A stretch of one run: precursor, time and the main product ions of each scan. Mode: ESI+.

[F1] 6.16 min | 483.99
strong (>30%): 92.94 97.04 104.04 104.06 105.98 106.04 137.38 138.99 141.07 154.91 167.87 172.91 183.97 185.90 223.04 250.33 265.75 293.65 313.07 325.58 339.08 340.07 354.57 356.70 394.73 406.55 420.93 421.94 425.06 426.13 434.90 435.81 446.52 481.97 484.04 484.09

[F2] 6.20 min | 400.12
strong (>30%): 338.13 400.12
medium (5-30%): 86.62 90.99 95.36 110.98 111.44 111.91 113.06 121.02 134.93 149.98 180.84 198.84 223.85 240.76 240.88 252.11 253.63 270.85 274.73 276.99 286.69 298.84 315.04 336.12 337.11 338.94 339.13 358.96 366.95 382.12 383.08 388.83 398.10 400.06

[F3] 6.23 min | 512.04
strong (>30%): 52.75 98.92 104.02 104.04 118.99 122.03 131.32 155.99 174.97 180.91 183.95 185.95 208.97 211.82 224.84 236.00 237.07 239.09 251.99 257.94 276.90 298.69 340.07 349.16 351.75 361.96 397.05 410.55 413.66 423.02 430.91 435.03 454.95 458.95 484.90 512.04

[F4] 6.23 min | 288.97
strong (>30%): 46.20 72.51 104.04 104.97 128.03 147.63 154.84 157.43 179.95 180.92 183.96 184.96 188.79 189.98 200.04 210.83 211.87 213.02 214.86 220.22 220.81 224.96 226.79 228.79 232.82 232.94 235.79 244.86 247.84 249.79 250.95 252.79 253.94 260.48 286.13 287.14

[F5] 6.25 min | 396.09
strong (>30%): 129.44 336.11 396.09
medium (5-30%): 61.52 81.00 128.80 130.88 132.02 134.41 139.57 143.38 159.85 178.51 181.54 198.39 214.78 219.84 267.74 270.30 290.72 294.67 310.80 311.87 312.12 314.74 330.45 331.99 333.01 337.86 338.13 341.01 342.99 348.69 355.00 392.95 396.40

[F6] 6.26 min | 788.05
strong (>30%): 94.71 104.04 146.88 160.99 183.96 208.77 252.97 353.09 374.90 405.22 432.83 459.99 553.84 564.91 579.88 583.15 659.30 664.30 729.03 730.00 734.03 788.06
medium (5-30%): 68.88 132.21 334.97 460.02 498.01 578.96 592.52 604.15 639.83 660.36 702.93 771.91 785.15 787.98

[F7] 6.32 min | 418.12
strong (>30%): 312.12 356.12 418.12
medium (5-30%): 104.04 111.98 114.19 132.02 133.94 149.04 164.98 166.44 171.97 183.96 190.92 219.95 230.10 242.23 243.48 256.10 292.95 297.14 300.86 301.74 313.13 314.14 322.11 340.64 341.97 342.16 357.13 358.13 362.63 380.96 391.38 395.39 400.13

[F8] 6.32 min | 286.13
strong (>30%): 102.86 118.84 122.96 124.92 129.44 131.96 135.41 136.84 138.44 162.96 165.17 172.85 175.84 181.98 182.87 193.84 194.93 196.79 197.36 204.28 212.11 214.79 226.78 240.80 244.76 260.74 266.12 267.55 268.15 271.25 286.13
medium (5-30%): 158.86 187.03 191.40 204.85 262.80

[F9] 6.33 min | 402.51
strong (>30%): 400.12 402.13
medium (5-30%): 67.74 83.98 99.60 104.04 129.51 139.95 160.99 183.96 192.96 219.02 256.78 257.95 267.09 276.78 283.08 286.97 296.69 298.84 310.90 318.79 338.12 340.90 340.92 340.97 341.17 342.05 354.25 360.64 364.02 378.26 378.95 386.92 389.81 402.51

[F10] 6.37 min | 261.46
strong (>30%): 118.85 136.84 138.44 154.85 156.76 157.44 172.84 200.96 210.83
medium (5-30%): 87.26 102.86 104.04 111.44 112.92 119.02 120.44 129.44 132.75 150.87 155.94 161.91 162.84 174.84 177.92 180.20 180.84 183.95 187.87 192.83 194.86 196.85 203.35 205.97 218.80 242.89 253.96

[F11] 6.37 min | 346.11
strong (>30%): 118.01 298.12
medium (5-30%): 104.04 105.08 109.04 116.00 123.01 149.04 161.03 165.96 176.82 180.07 183.95 186.93 190.38 201.38 207.04 211.83 222.68 228.23 248.95 254.71 268.95 270.79 276.06 283.08 298.15 299.12 303.01 306.70 306.75 328.11 329.00 336.72 344.16 346.11

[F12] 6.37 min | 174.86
strong (>30%): 134.86 138.87 139.42 139.86 156.86 170.85 174.84
medium (5-30%): 98.91 103.00 103.94 121.01

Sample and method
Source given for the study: Bryozoans and Tunicates
MS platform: maXis
Preparation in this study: Extracted with ethyl acetate and methanol; UPLC-MS/MS on a Bruker maXis qTOF.
Study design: Benthic interaction samples (mostly bryozoans and tunicates) were collected from ARMS plates in Moorea.
Setting: ARMS plates, Moorea, Pacific Ocean
Method: UPLC-MS/MS qTOF maXis
Extract: ethyl acetate and methanol
Dataset: Moorea Interactions 2014 UPLC-MS/MS qTOF Maxis
